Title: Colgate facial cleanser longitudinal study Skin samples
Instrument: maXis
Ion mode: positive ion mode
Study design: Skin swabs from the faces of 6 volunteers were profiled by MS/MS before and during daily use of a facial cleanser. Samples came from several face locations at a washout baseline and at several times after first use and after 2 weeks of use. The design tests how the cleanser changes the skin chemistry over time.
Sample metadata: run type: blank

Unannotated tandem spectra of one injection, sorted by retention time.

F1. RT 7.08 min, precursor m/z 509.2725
93.0699: 42; 165.0448: 61; 194.1370: 57; 217.1591: 46; 232.1348: 52; 267.1877: 50; 284.2923: 43; 323.2364: 43; 360.1510: 54; 373.2900: 57; 429.4384: 46; 491.4028: 43; 507.3348: 43; 507.3787: 100.

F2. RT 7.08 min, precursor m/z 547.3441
95.0194: 20; 128.0224: 20; 175.0678: 23; 263.0408: 41; 264.0547: 37; 319.1028: 20; 319.1354: 25; 375.1600: 55; 431.2452: 48; 487.2799: 100; 488.3003: 20; 488.3368: 31; 509.2833: 20; 545.3359: 84.

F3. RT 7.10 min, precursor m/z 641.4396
101.0715: 51; 156.0968: 36; 161.1372: 38; 175.1236: 46; 196.1090: 38; 269.1588: 64; 287.2553: 37; 295.2013: 37; 391.3170: 36; 411.3337: 52; 419.3387: 35; 436.3470: 40; 598.4084: 37; 623.4432: 100.

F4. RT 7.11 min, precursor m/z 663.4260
160.1228: 42; 165.0570: 41; 171.1226: 33; 185.0728: 35; 187.0947: 47; 227.1259: 33; 246.1236: 49; 387.2330: 64; 411.3088: 37; 439.2157: 36; 453.3422: 38; 652.4377: 39; 661.3824: 80; 661.4422: 100.

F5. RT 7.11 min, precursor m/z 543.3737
87.0512: 60; 117.0902: 53; 151.1083: 49; 201.1660: 100; 205.1182: 58; 219.1725: 67; 233.1518: 52; 233.1893: 49; 245.1403: 67; 375.1597: 76; 481.3322: 57; 483.3561: 71; 487.2906: 84; 543.3812: 54.

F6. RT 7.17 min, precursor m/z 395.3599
109.1036: 32; 131.0935: 31; 133.0975: 32; 145.0891: 51; 145.1101: 60; 147.1263: 48; 157.1093: 64; 159.0868: 53; 159.1230: 90; 228.1964: 36; 247.2319: 43; 255.1980: 100; 275.2640: 36; 297.2689: 37.

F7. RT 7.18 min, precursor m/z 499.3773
183.1325: 78; 185.0924: 54; 237.1121: 54; 239.0761: 100; 246.0661: 66; 259.2459: 45; 262.1935: 60; 272.2382: 42; 328.6559: 42; 353.1567: 45; 397.2842: 45; 420.3148: 58; 497.3294: 50; 497.3734: 65.

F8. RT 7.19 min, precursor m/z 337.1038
80.9300: 38; 99.0864: 86; 117.1018: 53; 136.1069: 71; 149.0695: 74; 197.1404: 55; 235.2082: 42; 243.2128: 47; 271.2060: 42; 277.2172: 83; 278.1156: 40; 283.1665: 44; 335.1975: 100; 335.2376: 81.

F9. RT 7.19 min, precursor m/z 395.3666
95.0860: 62; 105.0676: 81; 133.0950: 77; 160.1185: 59; 171.0858: 52; 183.1047: 49; 187.1381: 53; 202.1535: 66; 227.1723: 97; 241.1907: 71; 247.0035: 100; 249.1002: 53; 329.3071: 63; 337.1056: 63.

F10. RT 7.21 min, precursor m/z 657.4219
171.1244: 43; 187.1351: 54; 211.0897: 42; 221.1682: 49; 227.1268: 48; 264.1751: 61; 325.1713: 42; 335.1832: 54; 410.3293: 46; 451.3136: 44; 459.2618: 51; 543.3965: 47; 655.4376: 100; 657.4218: 88.

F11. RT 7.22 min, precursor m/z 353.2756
101.0396: 31; 115.0599: 45; 135.1112: 47; 148.0695: 37; 175.1040: 33; 197.0796: 31; 230.1508: 43; 231.1087: 36; 287.1258: 31; 307.2022: 50; 331.3019: 100; 332.3404: 35; 351.1907: 54; 351.2357: 71.

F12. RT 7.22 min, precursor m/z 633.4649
111.1215: 3; 173.1033: 3; 241.1179: 4; 251.1144: 4; 418.2485: 4; 425.3506: 4; 463.2997: 4; 491.2532: 4; 515.3884: 4; 631.3295: 4; 631.3939: 7; 631.4680: 6; 631.5563: 4; 633.4672: 100.

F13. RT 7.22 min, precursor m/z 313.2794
95.0761: 12; 99.1126: 14; 109.1037: 12; 149.0636: 24; 167.1473: 11; 181.0900: 11; 189.1145: 11; 257.1938: 9; 257.2416: 12; 294.2594: 10; 311.1319: 10; 311.1607: 9; 311.2767: 13; 313.2810: 100.

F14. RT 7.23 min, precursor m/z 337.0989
111.0973: 71; 121.0845: 99; 143.1169: 100; 169.1072: 81; 251.0838: 73; 271.1725: 74; 273.2314: 44; 306.8656: 19; 334.0526: 34; 335.1272: 79; 335.1546: 66; 335.1955: 49; 335.2620: 16; 335.3391: 23.

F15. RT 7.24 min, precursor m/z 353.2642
85.0442: 7; 108.0891: 13; 113.0765: 14; 114.0911: 14; 125.0157: 9; 125.1280: 10; 144.0824: 8; 147.0808: 8; 331.3027: 72; 332.3060: 8; 335.1974: 8; 351.1769: 9; 351.2669: 8; 353.2606: 100.

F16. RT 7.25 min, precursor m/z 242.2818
96.0841: 13; 99.0891: 14; 109.0979: 15; 133.0949: 13; 183.0600: 3; 183.0882: 14; 189.0831: 4; 202.1010: 11; 205.1559: 2; 207.1220: 13; 224.1940: 13; 242.2798: 100.

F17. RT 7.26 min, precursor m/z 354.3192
94.0362: 14; 95.0147: 14; 97.1032: 13; 109.0998: 16; 117.0723: 27; 131.0930: 12; 159.1260: 11; 169.1192: 16; 181.0799: 11; 277.1444: 11; 313.2893: 21; 331.3015: 100; 332.3058: 24; 354.3218: 86.

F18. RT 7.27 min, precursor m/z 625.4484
137.1354: 29; 155.1425: 36; 195.1813: 22; 213.1315: 22; 229.1603: 31; 251.1193: 23; 267.9887: 23; 391.2903: 27; 437.3373: 63; 607.4257: 46; 622.0244: 88; 623.0191: 43; 623.4304: 27; 625.4528: 100.

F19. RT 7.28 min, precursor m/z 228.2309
95.0849: 9; 99.0311: 3; 103.0738: 15; 107.0806: 13; 135.1253: 9; 168.1772: 10; 184.1610: 12; 185.9771: 10; 195.0972: 14; 209.1641: 13; 228.2289: 100.

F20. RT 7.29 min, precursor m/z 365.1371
93.0689: 100; 145.0242: 59; 147.0774: 49; 191.0546: 52; 273.1161: 52; 305.2482: 68; 307.2401: 49; 322.2600: 54; 325.2063: 33; 348.2238: 57; 363.0849: 24; 363.2495: 42; 363.2947: 89.

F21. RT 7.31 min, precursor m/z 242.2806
201.2004: 100.

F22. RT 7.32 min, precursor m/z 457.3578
93.0695: 53; 107.0765: 64; 163.1083: 99; 179.1165: 55; 179.1799: 65; 189.1112: 61; 211.2108: 75; 213.1133: 55; 218.1981: 63; 263.1558: 53; 299.2504: 51; 405.3458: 53; 455.3239: 69; 455.3659: 100.

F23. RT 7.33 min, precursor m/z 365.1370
105.0308: 4; 137.0587: 6; 211.0878: 7; 220.1840: 10; 243.0881: 5; 283.2450: 2; 303.2543: 4; 323.2631: 9; 327.2122: 4; 337.1991: 4; 360.9511: 3; 363.3225: 4; 365.1363: 100.

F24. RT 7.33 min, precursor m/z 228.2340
95.0542: 18; 97.1012: 9; 123.0684: 11; 145.9416: 7; 209.1510: 3; 211.1374: 14; 228.2328: 100.

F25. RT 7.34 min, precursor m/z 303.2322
93.0699: 25; 109.0969: 18; 121.1040: 32; 161.0968: 15; 163.1399: 17; 185.1589: 18; 219.2258: 32; 220.2204: 22; 221.2256: 21; 247.1286: 19; 247.2135: 20; 283.2618: 100; 284.2711: 47; 286.0824: 19.

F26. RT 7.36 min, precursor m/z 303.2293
81.0686: 26; 123.0429: 18; 237.1873: 33; 243.1295: 10; 250.9846: 22; 259.2433: 100; 267.1527: 17; 282.2510: 20; 283.2387: 20; 284.1715: 27; 284.2584: 17; 287.2327: 18; 301.1844: 27; 301.2726: 24.

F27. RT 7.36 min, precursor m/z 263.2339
95.0870: 12; 99.0828: 11; 135.1148: 15; 151.1573: 15; 161.1363: 18; 165.1681: 9; 169.0887: 11; 170.1127: 9; 175.1473: 10; 219.2219: 10; 245.2087: 9; 245.2443: 12; 261.1084: 11; 263.2331: 100.

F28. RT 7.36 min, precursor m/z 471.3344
113.0540: 9; 149.1323: 9; 161.1350: 11; 163.1115: 9; 179.1699: 10; 181.0830: 11; 189.1037: 11; 313.2776: 22; 409.3819: 9; 468.4402: 18; 469.3211: 13; 469.3469: 18; 469.4445: 14; 471.3346: 100.

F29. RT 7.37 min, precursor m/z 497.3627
87.0466: 100; 99.0441: 63; 153.0905: 66; 203.1434: 54; 216.1606: 53; 251.1294: 62; 253.2527: 57; 285.0466: 62; 335.1553: 72; 337.3089: 60; 425.3990: 58; 441.2195: 93; 481.3599: 72; 495.4243: 60.

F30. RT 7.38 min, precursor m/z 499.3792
100.1134: 15; 119.0817: 15; 121.1029: 14; 159.1168: 16; 177.0924: 14; 191.1130: 17; 191.1919: 14; 260.1313: 14; 275.1636: 11; 282.1824: 15; 361.2372: 12; 421.2632: 16; 497.3508: 41; 499.3836: 100.

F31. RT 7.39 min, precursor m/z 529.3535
183.1330: 24; 192.1803: 21; 235.1309: 44; 261.1216: 27; 278.2253: 27; 292.1710: 23; 319.2126: 46; 367.2643: 25; 369.1554: 20; 429.3490: 26; 491.3752: 23; 527.3457: 36; 527.3779: 52; 529.3507: 100.

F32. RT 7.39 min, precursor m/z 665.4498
171.1059: 17; 225.1275: 13; 227.1227: 15; 227.8752: 14; 245.1539: 14; 337.1057: 13; 338.2279: 14; 387.2319: 22; 647.4561: 18; 649.4673: 14; 662.4711: 15; 663.4291: 21; 663.4666: 25; 665.4449: 100.

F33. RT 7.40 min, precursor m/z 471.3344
101.0560: 14; 109.0905: 14; 113.0576: 18; 125.1279: 14; 225.2071: 13; 293.2227: 13; 313.2752: 18; 342.2735: 15; 453.3452: 15; 453.3702: 13; 453.3929: 13; 469.3405: 29; 469.4499: 14; 471.3281: 100.

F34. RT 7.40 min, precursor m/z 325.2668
121.0947: 49; 123.1247: 48; 125.1362: 29; 133.0988: 24; 173.1055: 24; 179.1737: 34; 221.1916: 30; 233.1167: 27; 245.2194: 28; 245.2527: 58; 263.2333: 100; 291.2924: 25; 323.1429: 24; 325.2668: 34.

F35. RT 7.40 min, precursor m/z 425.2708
105.0599: 49; 109.0622: 56; 113.0857: 57; 159.1161: 67; 173.0771: 77; 180.9982: 59; 185.1360: 67; 189.0944: 63; 201.1512: 59; 245.2274: 100; 251.1761: 70; 300.2857: 54; 364.1863: 73; 423.3058: 86.

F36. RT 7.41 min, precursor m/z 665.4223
139.1108: 43; 156.1068: 38; 179.1112: 50; 189.1041: 41; 211.0936: 64; 239.2093: 50; 250.1680: 47; 313.2774: 42; 391.2414: 49; 481.3198: 42; 521.3304: 42; 523.3679: 39; 662.4277: 69; 663.4418: 100.

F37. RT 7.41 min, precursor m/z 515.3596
123.0800: 40; 129.0846: 41; 165.0952: 37; 197.0994: 43; 241.2514: 38; 246.1781: 56; 279.0979: 45; 295.1134: 35; 388.2382: 35; 398.2728: 35; 433.1813: 42; 467.2889: 50; 513.3011: 87; 513.3596: 100.

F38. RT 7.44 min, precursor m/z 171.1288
97.0940: 100; 130.1084: 85; 167.9582: 54.

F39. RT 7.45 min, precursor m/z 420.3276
93.0754: 3; 99.1117: 2; 111.0490: 2; 165.0577: 3; 171.1307: 100; 171.1449: 87; 172.1294: 11; 172.1557: 11; 273.1938: 3; 303.3128: 3; 403.2773: 5; 403.3113: 4; 403.3430: 3; 404.3172: 2.

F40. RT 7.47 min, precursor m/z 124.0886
124.0272: 21; 124.0847: 100; 124.2700: 4.

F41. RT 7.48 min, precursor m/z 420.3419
123.0778: 14; 159.0961: 17; 171.1375: 100; 172.1398: 21; 191.0762: 15; 216.9251: 10; 227.1740: 16; 247.0857: 13; 255.2207: 10; 263.2318: 10; 325.2524: 11; 363.3566: 12; 382.3200: 11; 402.2021: 10.

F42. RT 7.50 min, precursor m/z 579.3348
180.9879: 59; 216.9990: 27; 234.9989: 55; 237.0482: 25; 244.9803: 31; 262.9763: 100; 271.1073: 19; 319.0392: 22; 350.2395: 19; 449.1798: 21; 505.1844: 19; 505.2559: 29; 506.2444: 23; 577.4175: 20.

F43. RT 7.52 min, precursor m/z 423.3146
95.0772: 18; 123.0508: 10; 171.1013: 22; 191.1698: 12; 228.1937: 18; 273.0407: 12; 277.1938: 21; 279.2224: 11; 280.1866: 9; 323.2524: 12; 371.2888: 17; 403.3186: 13; 421.3264: 13; 423.3134: 100.

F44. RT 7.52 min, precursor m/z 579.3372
177.1167: 28; 180.9851: 26; 216.9863: 23; 219.0063: 52; 234.9919: 35; 262.9863: 100; 263.9689: 25; 319.0458: 35; 319.0625: 34; 449.2092: 24; 449.2677: 44; 505.2626: 24; 507.2715: 30; 577.3693: 49.

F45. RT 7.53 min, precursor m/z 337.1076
93.0603: 17; 123.1061: 74; 194.1086: 100; 197.1149: 66; 217.9243: 48; 253.1534: 32; 301.2270: 49; 303.3112: 39; 335.1559: 38; 335.2235: 54; 335.2744: 29; 335.2984: 43.

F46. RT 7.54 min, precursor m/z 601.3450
87.0598: 63; 97.0926: 51; 117.1045: 72; 175.1405: 66; 176.1516: 72; 183.0429: 58; 196.0839: 54; 218.1355: 81; 256.1124: 78; 259.0143: 57; 300.2057: 51; 301.1992: 51; 321.2475: 50; 527.1921: 100.

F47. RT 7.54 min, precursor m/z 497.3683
111.0453: 53; 111.0902: 50; 134.1039: 62; 170.1237: 51; 179.0881: 66; 195.0831: 74; 213.0946: 63; 233.1700: 60; 282.2385: 59; 303.2252: 60; 325.3114: 69; 341.2099: 75; 479.3969: 97; 495.3239: 100.

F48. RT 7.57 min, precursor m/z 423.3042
121.0991: 33; 147.1213: 24; 175.1420: 24; 203.1740: 24; 231.1262: 30; 233.1538: 21; 277.1483: 29; 339.2733: 22; 375.2440: 27; 405.3049: 38; 421.2403: 43; 421.2843: 68; 421.3778: 39; 423.3016: 100.

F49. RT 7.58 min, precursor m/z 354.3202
99.0600: 56; 103.0515: 12; 107.0591: 17; 131.0871: 16; 147.0713: 12; 155.1045: 12; 221.1641: 17; 279.1306: 11; 313.2943: 88; 314.3108: 15; 331.3124: 100; 332.2925: 14; 334.3477: 13; 349.3470: 17.

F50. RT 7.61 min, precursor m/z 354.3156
99.0656: 12; 100.0633: 9; 111.1192: 10; 113.0779: 11; 131.0871: 16; 149.0975: 8; 224.9871: 10; 286.2569: 15; 313.2922: 37; 323.2936: 8; 331.3014: 85; 332.3006: 19; 333.3007: 11; 354.3174: 100.

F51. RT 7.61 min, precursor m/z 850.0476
95.0878: 7; 227.1280: 7; 265.1394: 12; 319.9395: 8; 438.2633: 7; 519.3683: 9; 544.9797: 7; 655.9938: 9; 675.9863: 18; 808.0010: 100; 809.0126: 15; 847.5331: 11; 847.5681: 13; 850.0502: 30.

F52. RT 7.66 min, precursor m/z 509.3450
101.0609: 7; 105.0703: 5; 150.0603: 5; 151.1106: 5; 165.1352: 5; 195.1034: 6; 197.0761: 7; 211.1314: 5; 249.1816: 6; 253.1050: 7; 257.1877: 5; 257.2484: 5; 507.3511: 9; 509.3453: 100.

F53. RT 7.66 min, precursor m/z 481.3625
121.1058: 6; 149.0918: 8; 173.1342: 9; 205.0784: 6; 209.1169: 9; 223.0971: 9; 243.1237: 8; 297.0786: 7; 390.2314: 6; 461.3741: 8; 478.3530: 7; 479.2225: 6; 479.3577: 14; 481.3623: 100.

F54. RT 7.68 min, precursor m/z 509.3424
99.0382: 100; 101.0511: 64; 113.0537: 51; 195.1381: 61; 201.1004: 55; 201.1534: 63; 211.1383: 69; 263.2309: 57; 269.2289: 60; 299.2697: 69; 489.3972: 69; 506.3719: 68; 507.3362: 88; 507.3827: 90.

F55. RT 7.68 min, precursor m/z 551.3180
143.1081: 23; 193.0827: 18; 249.1072: 17; 273.0551: 16; 275.1583: 16; 392.2740: 16; 393.2193: 18; 399.3575: 17; 478.2132: 16; 496.2586: 20; 549.2897: 37; 549.3361: 26; 549.3995: 29; 551.3105: 100.

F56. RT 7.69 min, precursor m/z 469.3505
91.0547: 40; 149.0989: 49; 151.1089: 40; 157.0765: 74; 175.0983: 100; 191.1053: 38; 191.1774: 46; 213.1122: 38; 243.2163: 44; 327.2769: 38; 403.2892: 49; 419.3498: 41; 467.3214: 53; 467.3403: 74.

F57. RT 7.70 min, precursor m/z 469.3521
125.0915: 13; 167.1002: 15; 175.1195: 15; 189.0893: 14; 204.1777: 14; 211.1376: 13; 215.1771: 10; 265.2462: 18; 393.3114: 23; 451.3334: 19; 453.2834: 16; 467.3305: 42; 467.3792: 12; 469.3528: 100.

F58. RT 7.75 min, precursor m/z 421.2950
127.0644: 3; 149.1305: 2; 171.1378: 2; 223.1188: 2; 231.1335: 1; 243.1287: 2; 251.0835: 2; 265.0490: 2; 293.1813: 2; 350.1764: 1; 375.2137: 2; 405.3468: 5; 419.2855: 3; 421.2960: 100.

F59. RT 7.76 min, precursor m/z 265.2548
81.0734: 23; 83.0838: 23; 95.0829: 15; 109.1025: 17; 121.1020: 20; 135.1152: 13; 154.1235: 20; 164.1467: 10; 169.0512: 19; 177.1686: 10; 181.1678: 14; 247.2422: 9; 265.2575: 100.

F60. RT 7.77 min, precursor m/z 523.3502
123.0754: 28; 161.0928: 19; 209.0758: 22; 211.0464: 23; 211.0903: 54; 213.0925: 19; 233.0794: 30; 265.0972: 28; 267.1144: 31; 313.2713: 44; 520.4249: 18; 521.3351: 100; 521.3879: 46; 521.4202: 82.

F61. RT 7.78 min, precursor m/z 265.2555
93.0728: 54; 151.1520: 64; 152.1445: 100; 163.1434: 60; 193.1856: 54; 205.1165: 67; 207.0986: 96; 209.1490: 82; 247.2285: 66; 248.2317: 52.

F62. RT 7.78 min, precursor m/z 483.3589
80.9454: 12; 125.1012: 14; 157.0965: 25; 190.1126: 16; 207.1033: 14; 236.1602: 11; 272.2428: 12; 329.2475: 21; 330.2545: 13; 351.1382: 13; 397.3009: 19; 481.2841: 13; 481.3573: 100; 481.3921: 43.

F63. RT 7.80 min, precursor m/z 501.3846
125.0955: 14; 171.1027: 8; 189.1150: 12; 227.1286: 100; 228.1246: 10; 245.1399: 98; 313.2741: 63; 314.2921: 24; 481.3650: 11; 483.3739: 54; 484.3667: 15; 484.4052: 11; 499.3741: 8; 499.4367: 8.

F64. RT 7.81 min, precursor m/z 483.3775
97.0958: 100; 109.0975: 45; 125.1000: 67; 171.0951: 86; 173.1077: 38; 189.1063: 65; 195.0934: 35; 205.2317: 39; 241.2457: 36; 303.3060: 38; 325.2513: 51; 329.2598: 39; 481.3483: 87; 481.3989: 46.

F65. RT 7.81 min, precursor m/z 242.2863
127.0417: 10; 222.8135: 4; 223.1062: 26; 223.2191: 10; 225.1875: 6; 242.2827: 100.

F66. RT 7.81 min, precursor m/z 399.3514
97.0697: 100; 101.0804: 19; 115.0795: 35; 159.1074: 18; 213.0540: 9; 213.1192: 10; 267.2727: 19; 268.1204: 11; 319.2784: 12; 379.3011: 11; 381.3230: 16; 383.2979: 10; 383.3606: 10; 397.3841: 19.

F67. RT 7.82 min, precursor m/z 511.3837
133.1003: 14; 161.1358: 12; 163.1525: 21; 187.1512: 100; 188.1514: 13; 189.1693: 16; 199.1388: 14; 201.1634: 18; 203.1812: 15; 247.1715: 35; 261.1949: 11; 319.2382: 13; 451.3616: 33; 452.3683: 27.

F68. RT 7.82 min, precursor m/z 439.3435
95.0832: 21; 141.0981: 28; 150.1046: 23; 151.1130: 25; 191.1715: 20; 227.1740: 20; 285.2675: 19; 353.3049: 20; 368.7984: 31; 403.2974: 26; 419.2556: 24; 419.3552: 25; 437.3778: 25; 439.3442: 100.

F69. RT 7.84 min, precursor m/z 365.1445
99.0506: 57; 157.1239: 65; 175.9891: 40; 217.1121: 30; 249.2224: 32; 273.1290: 100; 279.2260: 9; 296.9917: 10; 305.2493: 41; 319.1814: 44; 360.7491: 20.

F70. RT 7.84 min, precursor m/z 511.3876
97.0694: 58; 97.0988: 81; 187.1540: 64; 188.1530: 67; 191.1037: 67; 192.1178: 57; 201.1498: 70; 249.1696: 56; 254.1463: 100; 295.2370: 60; 343.2462: 54; 451.3529: 63; 452.3874: 63; 509.3584: 67.

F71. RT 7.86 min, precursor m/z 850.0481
238.9580: 11; 288.0017: 12; 319.1705: 11; 338.9138: 12; 339.9436: 12; 347.2289: 13; 675.4107: 12; 675.9805: 13; 807.9836: 100; 808.9944: 26; 847.5181: 17; 847.5746: 15; 848.5244: 12; 850.0416: 37.

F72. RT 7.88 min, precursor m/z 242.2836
125.0890: 13; 159.1135: 18; 193.0736: 18; 216.1273: 14; 223.1281: 16; 242.2802: 100.

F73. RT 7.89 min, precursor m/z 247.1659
124.0863: 31; 124.1029: 25; 124.8756: 7; 125.0878: 12; 165.1217: 15; 189.1121: 13; 230.1420: 11; 245.1341: 12; 247.1636: 100.

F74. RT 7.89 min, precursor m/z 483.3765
104.0681: 7; 111.0437: 8; 135.0437: 8; 141.0928: 8; 145.0920: 6; 165.0893: 7; 207.1061: 6; 209.1148: 10; 289.2147: 7; 337.2590: 6; 341.2988: 6; 366.2848: 8; 481.3575: 38; 483.3753: 100.

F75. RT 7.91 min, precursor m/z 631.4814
95.0846: 44; 171.0929: 50; 203.1652: 41; 233.1883: 46; 267.1752: 51; 273.2473: 47; 281.2380: 42; 291.2069: 42; 379.3271: 61; 407.3406: 46; 425.3318: 72; 425.3706: 100; 444.3552: 49; 628.4871: 51.

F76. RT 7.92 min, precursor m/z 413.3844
81.0718: 12; 101.0730: 14; 119.0888: 14; 123.0409: 13; 151.1146: 14; 159.1160: 38; 161.1333: 21; 163.1638: 13; 171.1230: 16; 247.2618: 12; 395.3675: 100; 396.3820: 23; 397.3700: 16; 411.3392: 20.

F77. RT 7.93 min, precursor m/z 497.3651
92.0609: 19; 107.0894: 17; 117.0757: 16; 143.0916: 20; 165.0950: 18; 183.1156: 19; 195.1415: 17; 217.1432: 21; 340.3012: 18; 381.2864: 62; 382.2818: 56; 423.2946: 22; 495.3334: 34; 497.3697: 100.

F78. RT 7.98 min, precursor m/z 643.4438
189.1096: 30; 199.0961: 25; 227.1255: 100; 317.1794: 29; 369.1899: 42; 387.2003: 59; 388.2057: 22; 455.3323: 33; 456.3478: 24; 469.3548: 29; 470.3550: 25; 483.3674: 35; 625.4409: 50; 641.4689: 26.

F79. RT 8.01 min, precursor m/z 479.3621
119.0750: 12; 127.0722: 13; 187.1021: 10; 195.0952: 9; 219.1715: 9; 223.1290: 69; 224.1335: 21; 261.0524: 9; 403.3178: 9; 442.2676: 10; 461.4046: 11; 476.3388: 19; 477.3479: 19; 479.3595: 100.

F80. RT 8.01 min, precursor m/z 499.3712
95.0843: 36; 121.0670: 33; 125.0533: 43; 163.1051: 34; 165.0863: 36; 183.0904: 32; 207.0889: 31; 299.1603: 30; 309.1961: 38; 339.2894: 32; 465.3827: 29; 481.3826: 30; 497.3577: 100; 497.4070: 71.

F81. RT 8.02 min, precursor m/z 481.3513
125.0139: 20; 148.0286: 30; 161.0727: 28; 223.1296: 94; 271.9139: 22; 281.1362: 22; 416.3215: 20; 425.3228: 20; 443.3395: 19; 449.3715: 22; 462.3839: 25; 465.3804: 24; 479.3054: 20; 479.3708: 100.

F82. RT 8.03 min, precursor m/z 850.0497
141.0906: 9; 206.0860: 9; 227.1347: 8; 319.9285: 8; 406.2360: 10; 408.3143: 8; 423.3001: 12; 655.9874: 11; 808.0013: 100; 809.0009: 20; 847.5280: 11; 847.5695: 19; 847.6119: 15; 850.0481: 45.

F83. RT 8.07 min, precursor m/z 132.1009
86.0964: 31; 108.5183: 29; 121.9657: 23; 132.1001: 100.

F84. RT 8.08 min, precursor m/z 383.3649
109.0659: 57; 135.1157: 100; 137.0571: 54; 147.1201: 60; 151.1135: 43; 173.1312: 47; 175.1466: 64; 189.1672: 51; 211.0449: 47; 225.1853: 52; 248.2245: 47; 253.1119: 57; 273.2681: 78; 381.3308: 70.

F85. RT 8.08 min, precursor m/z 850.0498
177.1699: 11; 203.1162: 13; 297.9383: 11; 299.9202: 11; 365.1389: 17; 505.3514: 20; 557.3774: 12; 667.4216: 11; 675.9782: 21; 807.9979: 100; 808.9988: 28; 847.5461: 17; 847.5875: 16; 850.0462: 29.

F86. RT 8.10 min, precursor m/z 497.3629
99.0432: 80; 125.0952: 91; 161.1282: 69; 167.1117: 81; 171.1089: 76; 194.1335: 73; 194.2001: 100; 195.0928: 98; 239.2402: 97; 326.3228: 78; 471.3665: 83; 474.2855: 78; 495.2490: 77; 495.3883: 76.

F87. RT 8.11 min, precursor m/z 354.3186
99.0674: 15; 107.0822: 11; 131.0932: 14; 147.0772: 19; 159.1223: 26; 254.2949: 12; 314.3051: 8; 331.3061: 99; 332.3122: 10; 333.2982: 17; 337.3045: 11; 349.3231: 15; 350.2968: 11; 354.3221: 100.

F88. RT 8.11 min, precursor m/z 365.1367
104.0675: 7; 141.1723: 6; 163.1528: 8; 164.0805: 5; 179.0761: 6; 193.0692: 6; 243.1062: 5; 313.2121: 5; 331.3297: 6; 349.1968: 5; 363.1635: 6; 363.2015: 4; 363.2530: 8; 365.1408: 100.

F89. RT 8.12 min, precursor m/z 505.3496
93.0716: 3; 95.0842: 4; 108.0936: 3; 154.0921: 3; 155.1068: 3; 166.1082: 3; 179.1073: 4; 181.0329: 3; 207.0976: 3; 252.1667: 3; 503.2820: 3; 503.3317: 4; 503.3726: 5; 505.3466: 100.

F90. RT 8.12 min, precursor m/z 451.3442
95.0849: 8; 109.0587: 11; 121.0994: 8; 157.1035: 11; 177.1683: 16; 195.0980: 10; 220.1938: 18; 247.1751: 11; 251.1270: 9; 265.0937: 9; 389.3206: 9; 415.2889: 11; 449.3260: 53; 451.3401: 100.

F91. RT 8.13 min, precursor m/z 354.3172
97.0473: 6; 99.0592: 8; 117.0720: 6; 121.0651: 9; 131.0921: 7; 301.2881: 8; 313.2643: 6; 331.3039: 87; 332.3093: 24; 333.3014: 8; 334.1756: 6; 349.3125: 9; 352.1926: 7; 354.3217: 100.
